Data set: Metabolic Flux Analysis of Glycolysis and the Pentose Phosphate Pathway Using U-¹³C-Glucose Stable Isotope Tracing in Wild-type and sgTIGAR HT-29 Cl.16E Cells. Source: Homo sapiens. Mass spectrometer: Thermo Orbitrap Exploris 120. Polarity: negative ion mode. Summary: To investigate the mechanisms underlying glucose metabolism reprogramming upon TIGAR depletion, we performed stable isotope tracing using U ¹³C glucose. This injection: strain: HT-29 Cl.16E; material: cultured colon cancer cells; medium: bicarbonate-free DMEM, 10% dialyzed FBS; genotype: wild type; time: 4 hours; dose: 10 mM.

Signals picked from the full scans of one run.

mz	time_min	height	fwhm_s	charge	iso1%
433.2149	0.35	5.4e5	1	-	-
157.1234	0.35	5.3e5	2	-	-
862.4451	0.35	5.1e5	2	1	65
375.1850	0.35	5.0e5	2	-	-
299.0265	0.35	4.5e5	2	-	-
437.2405	0.35	4.5e5	1	-	-
373.0450	0.35	4.4e5	3	-	-
449.1353	0.35	4.3e5	3	-	-
402.1345	0.35	4.1e5	2	-	-
359.1535	0.35	3.3e5	2	-	-
429.0507	0.35	3.0e5	2	-	-
313.0785	0.35	3.0e5	2	-	-
393.2777	0.35	3.0e5	2	-	-
101.0608	0.35	2.8e5	16	-	-
302.1651	0.35	2.8e5	1	-	-
447.0639	0.35	2.7e5	2	-	-
291.1966	0.35	2.7e5	1	-	-
421.2268	0.35	2.6e5	1	-	-
358.2386	0.35	2.3e5	1	-	-
585.0223	0.35	2.2e5	1	-	-
601.0170	0.35	2.2e5	1	-	-
225.0076	0.35	2.2e5	2	-	-
467.0058	0.35	2.1e5	1	-	-
225.1497	0.35	1.9e5	2	-	-
121.3214	0.35	1.8e5	1	-	-
233.1547	0.35	1.9e6	3	1	26
434.2660	0.35	1.6e6	2	1	28
404.1503	0.35	1.3e6	2	1	32
221.1547	0.35	1.0e6	3	-	-
547.3077	0.35	7.6e5	2	-	-
219.1754	0.35	6.9e5	2	-	-
410.2215	0.35	6.6e5	1	-	-
550.2818	0.35	6.6e5	2	1	45
413.1969	0.35	6.2e5	3	-	-
507.2883	0.35	5.7e5	3	-	-
529.3171	0.35	5.5e5	1	-	-
85.9996	0.35	4.5e5	5	-	-
298.1296	0.35	4.3e5	9	-	-
459.2306	0.35	3.1e5	1	-	-
630.0334	0.35	3.0e5	2	-	-
457.2262	0.35	3.0e5	2	-	-
291.0909	0.35	3.0e5	1	-	-
186.1135	0.35	2.9e5	2	-	-
126.9051	0.35	2.8e5	3	-	-
527.0878	0.35	2.7e5	1	-	-
357.1496	0.35	2.6e5	1	-	-
361.1872	0.35	2.4e5	2	-	-
468.9701	0.35	2.0e5	1	-	-
210.1581	0.35	2.0e5	2	-	-
116.9286	0.35	1.1e6	3	-	-
321.2069	0.35	6.7e5	3	-	-
866.5054	0.35	5.8e5	4	-	-
337.3113	0.35	5.7e5	3	-	-
160.8421	0.35	5.0e5	2	-	-
381.2471	0.35	4.5e5	2	-	-
678.3856	0.35	4.0e5	2	-	-
197.1547	0.35	3.2e5	2	-	-
162.8391	0.35	3.1e5	2	-	-
390.2397	0.35	2.4e5	1	-	-
523.2628	0.35	2.3e5	1	-	-
121.0295	0.35	1.9e5	2	-	-
172.9579	0.35	1.8e5	4	-	-
250.1448	0.36	1.4e6	2	1	26
425.0564	0.36	1.1e6	2	-	-
891.3680	0.36	8.2e5	2	-	-
487.0516	0.36	6.5e5	2	-	-
893.3658	0.36	6.0e5	1	-	-
429.1948	0.36	5.8e5	1	-	-
427.0535	0.36	5.7e5	4	-	-
353.2158	0.36	5.5e5	2	-	-
445.2539	0.36	3.2e5	2	-	-
367.3580	0.36	3.0e5	2	-	-
117.9287	0.36	2.7e5	2	-	-
309.2800	0.36	1.2e6	2	-	-
490.9617	0.36	1.1e6	2	-	-
658.5165	0.36	1.0e6	2	-	-
641.5726	0.36	5.4e5	2	-	-
368.2418	0.36	4.7e5	2	-	-
421.2030	0.36	4.5e5	1	-	-
167.1441	0.36	4.4e5	2	-	-
197.0971	0.36	3.5e5	1	-	-
121.2694	0.36	2.1e5	2	-	-
363.2516	0.37	2.0e6	2	-	-
791.4869	0.37	1.9e6	3	1	40
765.2636	0.37	1.5e6	2	1	39
865.5023	0.37	1.3e6	3	-	-
239.0597	0.37	1.3e6	4	-	-
852.6117	0.37	8.8e5	2	-	-
112.9856	0.37	7.3e5	2	-	-
154.9906	0.37	7.0e5	2	-	-
705.2966	0.37	5.9e5	2	-	-
381.2314	0.37	5.0e5	2	-	-
121.2702	0.37	4.3e5	2	-	-
759.5188	0.37	3.8e5	2	-	-
481.2989	0.37	3.6e5	2	-	-
134.0472	0.37	3.1e5	9	-	-
121.7695	0.37	3.1e5	1	-	-
70.8164	0.37	2.4e5	2	-	-
293.1795	0.37	1.9e6	2	-	-
289.0871	0.37	1.8e6	2	-	-
751.2478	0.37	1.5e6	2	1	52
737.2320	0.37	1.4e6	2	1	45
492.0458	0.37	1.4e6	2	-	-
713.3213	0.37	1.1e6	2	-	-
630.4850	0.37	9.8e5	2	1	61
613.5412	0.37	9.5e5	3	1	43
224.0279	0.37	8.1e5	4	-	-
890.5909	0.37	7.1e5	2	1	54
78.8147	0.37	5.7e5	2	-	-
341.2697	0.37	5.7e5	3	-	-
285.0535	0.37	5.5e5	2	-	-
154.0636	0.37	4.5e5	1	-	-
240.0593	0.37	4.4e5	2	-	-
340.2101	0.37	3.9e5	4	-	-
876.6127	0.37	3.5e5	2	-	-
769.5024	0.37	3.5e5	2	-	-
277.1809	0.37	3.5e5	2	-	-
222.1580	0.37	2.1e5	2	-	-
685.2888	0.38	1.9e6	2	1	35
773.5326	0.38	1.9e6	4	-	-
201.0710	0.38	1.3e6	3	-	-
585.5100	0.38	1.1e6	2	-	-
472.0562	0.38	9.9e5	2	-	-
309.1741	0.38	8.9e5	2	-	-
347.2035	0.38	8.6e5	2	-	-
831.5949	0.38	6.7e5	3	-	-
395.2439	0.38	6.3e5	4	-	-
892.6069	0.38	6.2e5	1	-	-
729.2965	0.38	6.2e5	2	-	-
75.9219	0.38	6.1e5	2	-	-
295.2643	0.38	5.9e5	2	-	-
561.4863	0.38	5.4e5	1	-	-
73.0295	0.38	5.1e5	50	-	-
731.2936	0.38	3.9e5	2	-	-
75.8115	0.38	3.9e5	1	-	-
842.5917	0.38	1.6e6	5	-	-
864.5762	0.38	1.3e6	5	1	82
157.0240	0.38	1.3e6	1	-	-
717.4711	0.38	1.0e6	3	1	45
353.2003	0.38	9.3e5	2	-	-
75.7000	0.38	8.0e5	2	-	-
815.5640	0.38	7.5e5	5	-	-
793.5016	0.38	6.4e5	3	1	65
397.2264	0.38	6.2e5	1	-	-
533.4550	0.38	5.6e5	3	-	-
669.4370	0.38	5.6e5	2	-	-
606.7882	0.38	4.7e5	4	-	-
171.1026	0.38	4.2e5	3	-	-
129.0557	0.38	2.9e5	5	-	-
299.1490	0.38	2.8e5	4	-	-
838.5604	0.39	1.2e6	3	1	39
200.0120	0.39	1.1e6	1	-	-
267.2732	0.39	9.4e5	2	-	-
841.5785	0.39	7.5e5	3	-	-
754.2481	0.39	5.8e5	2	-	-
775.5455	0.39	5.5e5	4	-	-
307.2642	0.39	4.5e5	3	-	-
836.5448	0.39	4.2e5	3	-	-
606.7960	0.39	4.2e5	2	-	-
364.2547	0.39	4.0e5	2	-	-
295.2955	0.39	3.7e5	3	-	-
822.5660	0.39	3.7e5	4	-	-
1012.7935	0.39	3.4e5	2	-	-
120.0316	0.39	2.9e5	2	-	-
866.5917	0.39	1.3e6	4	1	42
820.5938	0.39	1.0e6	6	1	64
184.9843	0.39	9.1e5	2	-	-
277.2173	0.39	8.5e5	2	-	-
91.0301	0.39	8.2e5	1	-	-
679.2810	0.39	7.7e5	2	1	36
277.1446	0.39	5.7e5	2	-	-
353.2098	0.39	5.4e5	3	-	-
335.2206	0.39	5.3e5	3	-	-
828.6138	0.39	5.2e5	3	-	-
166.0509	0.39	5.0e5	2	-	-
848.5832	0.39	4.7e5	1	-	-
655.2624	0.39	4.1e5	2	-	-
183.0119	0.39	3.6e5	3	-	-
800.5826	0.39	3.6e5	5	-	-
784.3237	0.39	3.2e5	2	-	-
760.5292	0.39	3.2e5	3	-	-
187.0976	0.39	2.6e5	3	-	-
749.2810	0.39	2.4e5	1	-	-
776.5807	0.40	1.8e6	6	-	-
772.5293	0.40	1.4e6	3	-	-
830.5918	0.40	1.0e6	4	-	-
754.2952	0.40	9.7e5	2	-	-
850.5966	0.40	8.3e5	3	-	-
299.2017	0.40	7.6e5	2	-	-
868.6045	0.40	7.3e5	2	-	-
830.6273	0.40	7.3e5	4	1	83
269.2799	0.40	7.1e5	3	-	-
238.0721	0.40	6.8e5	1	-	-
239.2016	0.40	6.0e5	4	-	-
805.6139	0.40	5.7e5	5	-	-
827.5934	0.40	5.2e5	3	-	-
112.0517	0.40	5.1e5	48	-	-
780.3104	0.40	4.7e5	2	-	-
193.0870	0.40	4.1e5	1	-	-
271.2867	0.40	3.2e5	2	-	-
